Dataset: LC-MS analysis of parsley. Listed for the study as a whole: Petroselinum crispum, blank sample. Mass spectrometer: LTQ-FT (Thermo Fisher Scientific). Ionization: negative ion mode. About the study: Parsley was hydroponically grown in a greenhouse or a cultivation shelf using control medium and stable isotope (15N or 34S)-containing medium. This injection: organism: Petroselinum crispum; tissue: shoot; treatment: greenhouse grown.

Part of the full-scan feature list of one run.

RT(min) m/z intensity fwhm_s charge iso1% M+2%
45.64 615.1938 1.2e5 21 1 37 -
45.68 901.2964 3.6e6 15 1 40 8
45.68 823.1934 3.0e6 17 1 36 7
45.68 367.1037 1.4e6 19 1 13 1
45.68 1313.4022 2.0e5 13 1 57 22
45.68 1107.2488 1.3e5 13 1 57 21
45.68 705.1897 1.0e5 17 1 28 -
45.72 665.1368 2.5e5 15 1 32 6
45.72 1165.2921 1.7e5 13 1 56 22
45.72 1293.3409 1.5e5 13 1 68 28
45.72 1077.2385 1.4e5 13 1 53 19
45.76 469.1350 1.1e7 18 1 19 1
45.76 881.2342 9.6e6 16 1 39 9
45.76 1135.2808 2.8e5 11 1 44 17
45.76 1351.3820 2.0e5 13 1 63 30
45.79 939.2760 1.2e7 13 1 44 13
45.79 887.3194 1.1e5 15 1 45 19
45.83 1445.3883 1.1e5 9 1 90 -
45.87 1033.2802 3.2e6 9 1 45 13
45.87 975.2400 1.5e6 13 1 43 12
45.87 798.2128 1.2e5 11 2 80 -
45.90 1080.2873 1.5e5 11 2 139 -
45.90 1333.3412 1.4e5 13 2 127 -
45.90 1362.3616 1.3e5 9 2 153 -
45.90 1051.2652 1.1e5 13 2 103 -
46.09 995.3035 1.1e6 17 1 44 14
46.18 563.1399 6.1e6 39 1 23 3
46.18 1127.2850 2.1e6 30 1 61 15
46.18 1127.7884 7.8e5 28 2 163 -
46.18 1409.3626 4.5e5 26 2 143 -
46.22 1173.2939 2.6e5 26 1 55 21
46.26 845.2143 8.7e5 28 2 84 -
46.26 1029.3464 1.9e5 12 1 50 15
46.26 509.2246 1.7e5 14 1 21 -
46.30 609.1455 2.2e6 36 1 25 4
46.30 465.1983 1.5e5 14 1 23 -
46.41 991.2726 1.0e6 15 1 51 16
46.41 487.1827 1.0e5 15 1 22 -
46.48 383.1351 4.0e5 17 1 17 -
46.48 855.2568 3.0e5 13 1 42 9
46.55 1157.3006 3.8e5 20 1 59 17
46.59 1021.2826 7.9e5 13 1 48 14
46.59 1203.3050 1.2e5 22 1 59 25
46.66 639.1557 1.4e6 20 1 23 5
46.66 1233.3107 1.2e6 14 1 54 18
46.66 1187.3098 5.2e5 14 1 57 26
46.66 1041.2518 1.8e5 14 1 45 15
46.66 447.0936 1.1e5 16 1 23 -
46.74 543.1723 2.1e5 15 1 21 -
46.78 1063.2949 2.1e5 22 1 49 19
46.78 593.2088 1.1e5 15 1 31 -
46.84 469.1354 3.4e5 18 1 19 3
46.87 665.1347 1.3e6 9 1 24 -
46.87 621.1460 4.4e5 11 1 26 -
46.91 1259.2936 3.4e5 13 1 59 23
46.91 843.4232 1.3e5 15 1 40 10
46.91 695.1461 1.2e5 13 1 34 -
46.91 811.1939 1.2e5 11 1 41 11
46.99 489.1981 1.5e5 16 1 27 -
47.07 1484.3872 1.2e5 15 2 159 -
47.11 593.1501 5.0e6 24 1 26 3
47.11 1233.3088 8.8e5 18 1 56 21
47.14 1187.3081 1.3e6 23 1 57 20
47.32 595.1662 4.4e5 13 1 24 4
47.32 613.2141 1.4e5 15 1 27 5
47.32 667.1512 1.1e5 28 1 31 10
47.34 479.2136 2.3e5 13 1 21 -
47.34 609.1465 1.4e5 45 1 29 7
47.37 491.2136 4.2e5 17 1 20 2
47.37 465.1981 3.0e5 13 1 17 -
47.37 419.1926 1.9e5 13 1 20 -
47.37 911.4134 1.2e5 11 1 43 12
47.43 1243.3000 3.4e5 16 1 57 26
47.43 1069.3419 1.4e5 12 1 55 19
47.54 649.1395 4.5e6 16 1 27 5
47.54 1299.2889 7.9e5 11 1 62 26
47.54 545.1305 1.8e5 16 1 28 -
47.54 1213.2899 1.4e5 19 1 50 22
47.58 605.1504 2.5e6 19 1 27 4
47.72 573.1829 1.9e5 18 1 24 4
47.75 563.1409 3.0e5 60 - - -
47.75 695.1461 1.7e5 12 1 30 -
47.78 577.2871 1.0e5 17 1 37 -
47.92 431.0981 1.9e6 15 1 18 1
47.92 863.2038 3.4e5 11 1 41 11
47.96 847.2666 2.0e5 13 1 37 7
47.96 735.2137 1.5e5 12 1 37 5
47.96 371.1715 1.3e5 15 1 17 -
48.00 591.3057 1.0e5 15 1 25 -
48.03 677.2829 1.3e5 12 1 35 -
48.03 491.2138 1.0e5 15 1 29 -
48.06 1081.2471 2.1e5 21 1 56 18
48.06 523.1826 1.1e5 15 1 24 -
48.09 467.2138 3.3e5 13 1 16 -
48.09 1065.3111 1.4e5 16 1 54 -
48.12 651.1559 1.2e6 12 1 27 5
48.12 607.1668 3.0e5 11 1 28 7
48.12 1117.3627 1.9e5 12 1 47 19
48.17 605.1504 6.3e6 48 1 27 4
48.37 976.2221 1.0e5 46 - - -
48.41 1299.2824 9.9e6 28 1 69 25
48.52 1301.2334 1.0e5 14 - - -
48.59 1299.6287 1.1e5 36 1 46 -
48.62 1121.3014 2.0e5 21 1 51 20
48.65 974.2145 1.4e6 44 2 92 -
48.65 1299.7912 1.4e6 38 1 41 6
48.77 649.1397 8.0e6 46 1 25 4
48.77 1179.3427 1.1e5 12 1 50 18
48.81 529.1934 1.7e5 15 1 27 -
48.81 1065.3108 1.4e5 26 1 56 -
48.85 989.2211 4.4e5 12 2 91 -
48.85 1314.2945 2.7e5 10 2 139 -
48.93 1329.2972 2.5e6 14 1 64 24
48.93 1329.8021 4.5e5 11 1 37 5
48.93 1004.2272 3.8e5 20 2 84 -
48.96 1344.3065 3.6e5 16 2 130 -
49.00 1359.3040 4.8e6 50 - - -
49.04 1359.8134 3.2e5 25 1 44 -
49.04 1095.3211 3.2e5 18 1 56 20
49.08 635.1611 2.9e6 52 1 26 4
49.11 625.3082 4.2e5 20 1 28 5
49.19 1360.3083 3.5e6 48 1 43 -
49.22 680.1538 2.1e6 50 1 16 3
49.30 1019.2321 2.2e5 35 2 104 -
49.38 679.1504 7.6e6 50 - - -
49.38 1359.2430 2.7e5 22 1 56 13
49.41 1362.3200 4.7e5 41 1 29 7
49.45 681.1669 4.3e5 14 1 31 7
49.45 637.1774 1.6e5 17 1 31 7
49.51 1107.2827 1.4e6 16 1 52 19
49.54 383.1350 7.5e5 19 1 19 2
49.54 677.2826 7.4e5 14 1 31 6
49.54 855.2567 7.1e5 14 1 38 9
49.54 1105.4153 2.2e5 10 1 48 23
49.54 1357.4409 1.5e5 16 1 78 40
49.58 1077.2744 1.8e5 22 1 51 20
49.62 491.2139 1.3e5 19 1 25 -
49.69 1329.3008 7.1e5 10 1 61 24
49.73 649.1405 2.1e6 14 1 25 5
49.73 605.1514 1.1e6 50 1 26 4
49.73 1299.2920 1.6e5 8 1 68 27
49.73 989.2220 1.1e5 8 2 109 -
49.82 1415.3007 3.3e5 14 1 74 31
49.85 1385.2912 1.8e5 22 1 73 32
49.88 1163.2758 1.7e5 13 1 52 20
49.88 1075.2222 1.1e5 15 2 108 -
49.92 735.1400 9.8e6 19 1 33 7
49.92 647.1608 2.1e6 19 1 28 5
49.92 1103.2166 2.6e5 13 2 95 -
49.92 1471.2905 2.6e5 13 1 85 28
49.92 587.1413 1.6e5 19 1 38 -
49.92 1060.2174 1.4e5 17 2 94 -
49.97 565.2145 1.2e5 15 1 24 -
50.04 511.1463 1.3e5 22 1 25 -
50.10 663.1931 4.2e5 13 1 29 6
50.10 635.2562 1.4e5 16 1 26 6
50.10 709.1990 1.0e5 13 1 33 -
50.16 821.2142 1.6e5 16 1 41 12
50.26 1097.3726 1.4e5 18 1 61 19
50.26 491.2139 1.1e5 45 1 25 15
50.30 493.2292 6.3e5 18 1 21 2
50.30 447.2238 4.6e5 20 1 18 -
50.33 467.2138 2.1e5 14 1 21 -
50.36 711.3074 7.1e5 18 1 25 6
50.36 667.3183 1.3e5 20 1 31 7
50.39 691.1513 2.5e5 18 1 31 7
50.57 269.0457 1.3e6 11 - - -
50.57 1197.2588 1.2e5 26 1 59 23
50.61 935.2831 1.2e5 18 1 51 11
50.64 1035.2012 6.7e6 14 1 51 16
50.64 473.1090 1.1e6 20 1 20 2
50.64 1253.2496 2.4e5 22 1 64 24
50.64 776.1519 1.7e5 14 2 81 -
50.64 1294.2596 1.3e5 12 2 128 -
50.68 269.0457 1.6e6 12 1 12 1
50.68 517.0989 8.2e5 20 - - -
50.68 1283.2600 1.4e5 18 1 71 25
50.68 563.1048 1.1e5 20 1 25 -
50.72 765.1514 6.4e5 22 1 30 7
50.76 1167.2485 4.2e5 26 1 56 20
50.83 649.1402 1.8e6 15 1 28 4
50.83 605.1510 1.2e6 13 1 25 4
50.83 1299.2905 1.8e5 8 1 54 22
50.86 965.3296 2.0e5 14 1 45 14
50.90 501.1617 2.0e5 20 1 23 3
50.93 493.2291 4.4e5 14 1 17 2
50.93 447.2238 1.9e5 14 1 19 -
50.93 553.2144 1.3e5 18 1 25 -
50.96 709.1768 1.6e5 14 1 33 7
51.16 735.1768 4.0e5 17 1 31 7
51.20 1065.2157 6.4e5 17 1 51 15
51.20 691.1878 1.0e5 21 1 39 8
51.24 1197.2578 1.7e5 40 1 56 24
51.28 1095.2225 1.9e6 32 1 48 16
51.28 299.0563 7.0e5 29 1 12 1
51.28 635.2556 5.3e5 15 1 25 4
51.31 677.1719 4.1e5 20 1 27 6
51.35 675.2669 2.9e5 13 1 32 7
51.42 651.3234 1.0e5 13 1 29 -
51.49 577.2144 1.0e5 19 1 28 -
51.53 547.1089 1.7e6 19 1 23 2
51.60 503.1193 1.0e6 34 1 21 2
51.63 1139.3083 1.1e5 14 1 56 19
51.70 591.1929 4.2e5 16 1 22 4
51.70 547.2034 2.4e5 16 1 25 4
51.77 473.1092 1.4e5 17 1 25 -
51.87 855.1991 1.3e5 15 1 40 12
51.91 599.1981 2.6e5 21 1 25 5
51.91 689.3023 1.0e5 13 1 35 6
51.94 413.1455 1.5e5 17 1 18 -
52.26 605.1505 1.4e6 15 1 27 4
52.26 493.2288 9.6e5 22 1 18 2
52.26 447.2235 7.3e5 26 1 18 1
52.26 651.1566 3.4e5 15 1 27 5
52.30 749.1911 1.6e6 19 1 31 5
52.30 705.2028 4.2e5 19 1 30 6
52.30 647.1619 2.2e5 15 1 29 -
52.30 1197.4253 1.6e5 13 1 61 26
52.34 691.1511 3.4e5 17 1 30 6
52.41 423.2238 3.8e5 13 1 16 -
52.41 469.2293 2.6e5 13 1 17 -
52.58 719.2176 9.6e5 15 1 33 6
52.65 693.1654 1.4e6 15 1 28 5
52.65 649.1771 5.6e5 15 1 28 5
52.65 1387.3432 1.1e5 13 1 66 26
52.80 883.2290 2.0e5 28 1 40 12
52.84 663.1564 1.4e5 14 1 27 6
52.92 825.1873 1.9e5 19 1 35 9
53.04 639.1356 1.3e5 14 1 28 5
53.12 531.1808 1.9e5 14 1 24 4
53.12 779.2032 1.0e5 16 1 33 -
53.16 795.1759 4.7e5 14 1 32 7
53.16 751.1873 1.2e5 14 1 35 7
53.27 635.1617 1.7e5 16 1 24 4
53.27 847.2295 1.2e5 16 1 34 -
53.47 447.2236 2.1e5 16 1 22 2
53.51 493.2290 2.0e5 16 1 20 -
53.55 449.2758 1.3e5 14 1 18 -
53.83 633.1449 9.5e5 17 1 25 4
53.83 589.1558 4.6e5 17 1 26 4
53.95 423.2237 1.9e5 13 1 19 1
54.00 469.2292 1.3e5 13 1 19 -
54.12 623.1980 1.1e5 20 1 25 5
54.20 815.2761 1.2e5 14 1 37 9
54.36 653.1498 8.9e5 16 1 30 5
54.47 649.1406 4.9e5 11 - - -
54.47 761.2292 3.3e5 16 1 33 7
54.50 805.2174 1.8e6 16 1 36 8
54.58 633.1825 1.3e5 14 1 27 5
54.66 605.1510 3.9e5 10 - - -
54.66 650.1439 1.8e5 10 1 18 -
54.82 577.2868 1.3e5 13 1 22 4
54.93 507.1874 1.9e5 18 1 24 2
54.96 623.1394 2.2e6 16 1 29 4
54.96 1247.2889 1.0e5 12 1 69 28
55.08 683.1613 1.5e5 17 1 28 8
55.08 491.2864 1.2e5 15 1 22 2
55.16 471.1293 8.4e5 22 1 23 2
55.21 1081.4118 2.9e5 32 1 48 16
55.68 653.1505 3.3e5 15 1 31 6
55.72 949.3343 1.5e5 17 1 47 13
55.75 745.2348 1.4e5 15 1 39 9
55.83 615.1710 4.2e6 22 1 28 4
55.83 1231.3516 1.0e5 18 1 58 30
55.86 1173.3086 6.5e5 16 1 58 20
55.94 513.1401 1.2e6 24 1 24 2
55.98 557.1295 7.1e6 24 1 28 4
55.98 1115.2663 1.2e6 20 1 61 20
56.12 1029.2675 3.1e5 15 1 50 16
56.20 471.1296 7.1e5 23 1 23 2
56.36 1167.4138 1.8e5 14 1 55 19
56.59 1231.8515 1.2e5 20 1 42 -
56.59 615.1884 1.2e5 26 - - -
56.59 615.1429 1.1e5 14 1 22 -
56.63 1292.4693 2.5e5 15 1 77 31
56.63 676.2915 2.5e5 15 1 35 6
56.63 615.1568 1.9e5 14 - - -
56.70 615.1710 2.9e7 26 1 30 -
56.70 618.1805 2.1e5 26 1 15 -
56.70 1231.2913 1.6e5 18 1 83 31
56.70 616.1611 1.4e5 14 - - -
56.70 1335.3617 1.1e5 15 1 75 23
56.74 1087.3111 1.1e6 15 1 57 18
56.74 615.1569 1.8e5 8 - - -
56.77 1231.3461 1.2e7 19 1 65 22
56.81 469.1512 1.6e5 53 - - -
56.84 557.1147 1.6e5 31 - - -
56.84 943.2680 1.6e5 17 1 51 18
56.87 1173.3046 8.9e6 11 1 57 18
56.87 471.1303 1.1e6 25 1 23 2
56.90 1029.2689 1.9e6 16 1 54 18
56.90 1423.3606 1.2e5 11 2 146 -
56.93 959.3203 1.1e5 14 1 57 -
56.96 1351.3378 1.1e5 15 2 172 -
56.99 558.1231 1.3e5 11 - - -
57.03 349.0934 1.3e5 35 - - -
57.03 1115.1938 1.2e5 24 1 66 -
57.07 1115.3178 1.0e5 27 1 60 29
57.12 1115.2640 2.7e7 25 1 58 19
57.12 557.1297 2.4e7 31 1 26 4
57.19 1394.3396 6.6e5 24 2 150 -
57.19 1115.7712 2.7e5 20 1 41 7
57.19 557.1437 1.2e5 29 - - -
57.23 513.1402 5.1e6 36 1 23 2
57.56 831.2341 3.4e5 15 1 39 9
58.26 925.4795 1.3e5 13 1 49 14
58.47 649.1405 2.8e5 17 1 25 5
58.47 605.1512 1.6e5 17 1 24 4
58.63 471.1293 8.7e5 22 1 22 2
58.75 733.1963 8.3e5 17 1 34 6
58.75 689.2077 4.1e5 17 1 32 5
59.29 615.1708 8.1e5 23 1 27 4
59.33 933.3177 1.9e5 15 1 49 14
59.33 979.3232 1.5e5 15 1 51 17
59.85 981.3036 1.4e5 15 1 48 15
59.89 1116.2685 1.1e5 101 - - -
59.93 513.1398 4.8e5 25 1 25 -
59.98 557.1296 4.7e5 28 1 26 4
60.05 649.1404 2.1e5 12 1 26 5
60.10 605.1511 1.3e5 12 1 26 5
60.45 1029.2659 1.9e5 83 1 53 18
60.67 643.2769 1.1e5 16 1 31 5
60.89 1115.2646 1.9e5 101 - - -
63.49 649.1402 1.7e5 11 1 27 5
63.49 605.1508 1.2e5 11 1 26 4
63.49 1032.4935 1.1e5 27 1 49 13
64.04 795.2486 1.1e5 22 1 35 9
64.22 649.1403 2.1e5 11 1 26 5
64.22 605.1510 1.5e5 11 1 26 4
64.31 924.4507 3.0e5 16 1 49 10
64.36 1002.4828 1.5e5 33 1 46 10
65.61 693.3319 3.1e5 17 1 30 5
66.54 649.1400 2.2e5 17 1 25 4
66.54 605.1507 1.7e5 17 1 25 4
67.82 986.4883 1.3e5 20 1 47 12
68.40 649.1400 2.5e5 17 1 28 5
68.40 605.1506 2.3e5 17 1 27 4
69.79 649.1401 1.9e5 11 1 26 5
69.79 605.1507 1.4e5 11 1 28 5
71.25 649.1402 1.7e5 14 1 26 4
71.25 605.1507 1.5e5 14 1 26 4
72.15 721.3637 1.4e6 16 1 38 8
72.15 675.3590 3.2e5 19 1 34 6
72.71 649.1401 1.8e5 17 - - -
72.86 605.1506 1.9e5 23 1 27 -
73.36 531.2804 6.8e5 15 1 23 2
73.56 721.3642 1.5e5 17 1 35 7
73.68 251.0712 2.7e6 22 1 9 1
73.80 251.0713 1.6e6 9 - - -
73.99 251.0713 6.1e5 9 - - -
74.10 293.1757 2.5e5 9 - - -
74.27 293.1756 6.3e5 17 1 13 1
74.27 587.3586 1.4e5 20 1 36 6
75.96 727.2377 7.8e5 16 1 42 8
76.42 723.3787 3.3e5 17 1 33 6
76.70 562.3144 2.0e5 22 1 26 3
78.37 476.2777 4.5e5 19 1 20 1
79.50 699.3796 1.1e6 19 1 33 6
79.55 653.3747 3.1e5 19 1 30 5
79.72 476.2778 7.0e5 19 1 20 1
80.58 564.3301 6.5e5 25 1 27 3
81.14 559.3118 5.0e5 20 1 29 3
81.38 699.3794 2.3e5 20 1 31 5
81.98 564.3300 1.4e6 22 1 28 4
81.98 504.3097 1.0e5 22 1 23 2
82.56 485.2824 1.8e5 119 1 27 -
83.05 605.1510 1.4e5 10 1 25 4
83.05 649.1406 1.0e5 10 1 28 5
83.18 431.2434 1.4e6 27 1 20 2
83.54 452.2778 8.5e5 26 1 17 1
83.97 431.2436 2.0e5 24 1 21 2
84.38 605.1504 2.9e5 8 1 28 4
84.38 649.1402 1.9e5 8 1 25 5
84.70 605.1506 2.0e5 8 1 25 4
84.70 649.1406 1.2e5 8 1 26 5
87.02 480.3097 1.1e5 27 1 19 2
87.07 540.3302 1.0e6 33 1 24 3
92.06 915.4940 1.2e5 46 1 47 11
94.20 757.4366 1.2e5 32 1 37 8
95.25 679.4057 7.2e5 39 1 39 9
95.39 725.4112 5.8e5 28 1 40 9
95.90 737.4103 2.9e5 22 1 38 8
99.46 919.5201 1.6e5 25 1 58 15
100.17 821.4685 2.6e5 13 1 44 9
100.71 753.4422 3.8e5 18 1 40 7
100.71 707.4375 2.0e5 20 1 43 6
100.92 765.4428 1.3e5 17 1 41 9
101.62 807.4897 2.1e5 12 1 42 10
103.04 687.5781 1.9e5 232 1 37 8
104.44 953.5468 4.1e5 20 1 53 14
105.16 605.1498 2.4e6 12 1 24 3
105.16 643.1068 1.7e5 12 1 34 6
105.16 703.0593 1.7e5 12 1 32 -
105.16 649.1409 1.1e5 9 1 30 6
